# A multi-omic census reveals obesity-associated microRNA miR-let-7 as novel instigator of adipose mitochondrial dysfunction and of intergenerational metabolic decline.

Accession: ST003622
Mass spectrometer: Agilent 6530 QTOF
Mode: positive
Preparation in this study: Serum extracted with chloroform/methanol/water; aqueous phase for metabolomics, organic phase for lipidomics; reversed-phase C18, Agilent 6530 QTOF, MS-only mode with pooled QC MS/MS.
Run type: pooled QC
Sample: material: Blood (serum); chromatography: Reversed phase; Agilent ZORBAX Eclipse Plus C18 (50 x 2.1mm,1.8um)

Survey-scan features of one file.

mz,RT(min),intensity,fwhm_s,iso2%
316.870,0.87,4.6e3,2,-
272.945,0.88,3.2e3,2,-
514.873,0.88,5.1e3,1,-
310.912,0.88,4.9e3,1,-
106.951,0.89,5.6e3,2,-
626.845,0.89,3.0e3,2,-
354.895,0.89,5.0e3,1,-
234.894,0.89,4.6e3,1,-
412.852,0.89,4.4e3,1,-
494.829,0.89,3.3e3,1,-
286.909,0.89,2.6e3,1,-
244.870,0.89,9.8e2,2,-
400.826,0.90,4.7e3,1,-
402.824,0.90,4.6e3,2,-
344.865,0.90,4.1e3,1,-
148.935,0.90,3.8e3,3,-
470.812,0.90,3.5e3,1,-
468.812,0.90,3.5e3,1,-
276.878,0.90,3.3e3,2,-
536.799,0.90,2.6e3,1,-
418.804,0.90,2.1e3,2,-
594.757,0.90,2.0e3,1,-
476.764,0.90,1.5e3,1,-
350.815,0.90,1.3e3,3,-
598.754,0.90,1.2e3,1,-
332.840,0.90,3.5e3,2,-
390.798,0.90,3.4e3,2,-
334.838,0.90,3.3e3,3,-
518.741,0.90,3.2e3,2,-
460.782,0.90,3.0e3,2,-
528.775,0.90,2.1e3,3,-
394.792,0.90,1.9e3,3,-
448.756,0.90,1.8e3,2,-
520.738,0.90,1.6e3,2,-
588.726,0.90,1.6e3,2,-
714.675,0.90,1.5e3,2,-
646.683,0.90,1.4e3,2,-
348.819,0.90,1.3e3,3,-
336.838,0.90,1.2e3,2,-
462.780,0.90,1.2e3,2,-
266.850,0.91,4.6e3,2,-
392.794,0.91,4.2e3,3,-
324.809,0.91,2.9e3,3,-
450.752,0.91,2.7e3,2,-
440.724,0.91,2.6e3,2,-
224.868,0.91,2.4e3,2,-
508.713,0.91,1.8e3,2,-
566.672,0.91,1.7e3,2,-
704.646,0.91,1.5e3,2,-
636.656,0.91,1.4e3,2,-
644.682,0.91,1.3e3,2,-
692.621,0.91,1.2e3,2,-
227.116,0.91,1.1e3,2,-
638.650,0.91,1.1e3,2,-
454.743,0.91,1.1e3,2,-
820.564,0.91,9.3e2,2,-
570.665,0.91,9.1e2,2,-
468.729,0.91,9.1e2,2,-
410.767,0.91,8.5e2,2,-
322.810,0.91,2.4e3,3,-
382.767,0.91,2.4e3,3,-
112.896,0.91,2.3e3,11,-
235.057,0.91,2.0e3,2,-
442.723,0.91,1.7e3,2,-
326.803,0.91,1.6e3,3,-
626.628,0.91,1.4e3,2,-
500.680,0.91,1.1e3,2,-
762.599,0.91,1.1e3,1,-
752.580,0.91,9.6e2,2,-
526.683,0.91,8.7e2,2,-
818.551,0.91,8.5e2,1,-
152.068,0.92,2.6e3,2,-
510.712,0.92,1.4e3,2,-
384.764,0.92,1.4e3,3,-
340.785,0.92,1.2e3,2,-
438.729,0.92,1.1e3,2,-
582.648,0.92,9.9e2,2,-
189.160,0.93,3.8e3,2,-
114.893,0.93,1.2e3,4,-
398.747,0.93,1.1e3,3,-
113.021,0.93,5.4e3,2,-
134.020,0.93,1.8e3,1,-
427.090,0.93,1.7e3,2,-
213.076,0.93,1.2e3,2,-
207.013,0.94,2.0e3,4,-
98.920,0.94,3.8e3,7,-
188.176,0.94,2.1e3,1,-
248.998,0.94,1.4e3,5,-
306.962,0.94,1.3e3,6,-
192.036,0.94,1.1e3,2,-
424.869,0.94,9.8e2,3,-
150.010,0.94,8.7e2,4,-
254.824,0.95,5.2e3,9,-
258.110,0.95,5.0e3,2,-
492.845,0.95,4.6e3,8,-
138.906,0.95,4.5e3,12,-
496.840,0.95,3.9e3,8,-
372.738,0.95,3.3e3,9,-
140.903,0.95,3.1e3,12,-
151.048,0.95,3.1e3,2,-
